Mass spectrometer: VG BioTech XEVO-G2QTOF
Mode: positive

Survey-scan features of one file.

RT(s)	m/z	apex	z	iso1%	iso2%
146	234.113	2.6e2	-	-	-
146	117.035	1.9e2	-	-	-
146	251.139	9.2e2	-	-	-
146	164.038	5.9e1	-	-	-
153	160.040	2.8e2	-	-	-
153	132.042	4.3e1	-	-	-
153	206.045	1.5e2	-	-	-
158	691.184	7.3e1	-	-	-
159	500.115	4.5e1	-	-	-
159	297.079	5.1e1	-	-	-
159	325.058	3.7e1	-	-	-
160	163.038	1.4e3	-	-	-
160	355.101	4.7e2	-	-	-
160	709.195	3.6e2	1	29	12
160	499.126	2.5e2	-	-	-
160	164.046	1.6e2	-	-	-
162	145.028	3.3e2	-	-	-
166	499.129	1.9e2	-	-	-
166	447.113	1.8e2	-	-	-
166	175.061	1.5e2	-	-	-
166	447.099	1.1e2	-	-	-
167	499.112	1.5e2	-	-	-
167	691.176	1.5e2	-	-	-
167	517.135	2.5e2	-	-	-
167	157.051	2.1e2	-	-	-
167	516.127	5.8e1	-	-	-
167	139.038	1.4e2	-	-	-
171	163.040	6.0e2	-	-	-
172	448.117	1.6e2	-	-	-
172	175.062	4.2e1	-	-	-
174	429.112	6.0e1	-	-	-
174	709.201	3.1e2	-	-	-
174	692.201	7.2e1	-	-	-
174	692.180	5.6e1	-	-	-
174	139.035	5.3e1	-	-	-
176	303.049	4.3e3	1	15	-
176	627.157	1.3e3	-	-	-
177	465.101	2.3e3	1	25	-
184	89.038	9.7e2	1	6	-
184	107.047	1.0e2	-	-	-
185	163.039	4.7e3	1	15	-
185	145.028	2.5e3	1	11	-
185	117.033	1.4e3	-	-	-
185	135.043	1.4e3	-	-	-
185	107.051	2.2e2	-	-	-
186	118.037	2.3e2	-	-	-
190	117.035	2.2e2	-	-	-
209	135.117	1.4e2	-	-	-
227	124.112	1.5e3	1	5	-
227	93.070	5.4e2	-	-	-
227	224.164	4.7e3	1	17	-
233	648.212	3.3e3	1	44	12
233	630.203	1.9e3	1	35	3
233	509.184	5.6e2	-	-	-
234	122.027	1.4e2	-	-	-
234	651.201	1.1e2	-	-	-
239	209.154	3.5e1	-	-	-
240	151.108	7.1e1	-	-	-
246	153.018	3.2e2	-	-	-
247	287.055	1.9e4	1	17	-
247	449.107	4.9e3	1	28	-
247	135.043	9.8e1	-	-	-
266	121.103	8.8e1	-	-	-
268	151.111	3.3e2	-	-	-
270	271.060	2.7e3	-	-	-
276	302.073	5.3e2	-	-	-
276	258.057	5.7e1	-	-	-
279	615.217	7.8e1	-	-	-
279	465.194	7.8e1	-	-	-
279	185.094	5.4e1	-	-	-
279	632.217	3.0e3	1	45	17
279	483.207	7.6e1	-	-	-
280	122.026	4.2e2	-	-	-
280	614.207	1.8e2	-	-	-
280	615.197	8.5e1	-	-	-
280	401.173	4.1e1	-	-	-
280	634.263	5.4e1	-	-	-
281	475.189	1.0e2	-	-	-
281	614.224	8.1e1	-	-	-
282	494.195	5.9e1	-	-	-
287	527.191	2.2e2	-	-	-
287	509.171	1.2e2	-	-	-
287	649.249	1.2e2	-	-	-
287	651.208	7.6e1	-	-	-
287	509.191	3.6e2	-	-	-
287	648.213	1.8e3	1	35	10
288	509.201	1.5e2	-	-	-
288	481.194	7.8e1	-	-	-
288	649.235	3.2e2	-	-	-
290	509.180	3.4e2	1	32	-
293	649.217	6.4e2	1	43	-
293	631.205	1.9e2	-	-	-
293	527.188	1.9e2	-	-	-
293	122.026	2.7e2	-	-	-
293	630.195	2.1e2	-	-	-
305	509.180	1.0e2	-	-	-
306	122.027	6.2e2	1	11	-
306	429.170	8.1e1	-	-	-
307	493.184	5.7e2	1	32	11
307	635.219	1.6e2	-	-	-
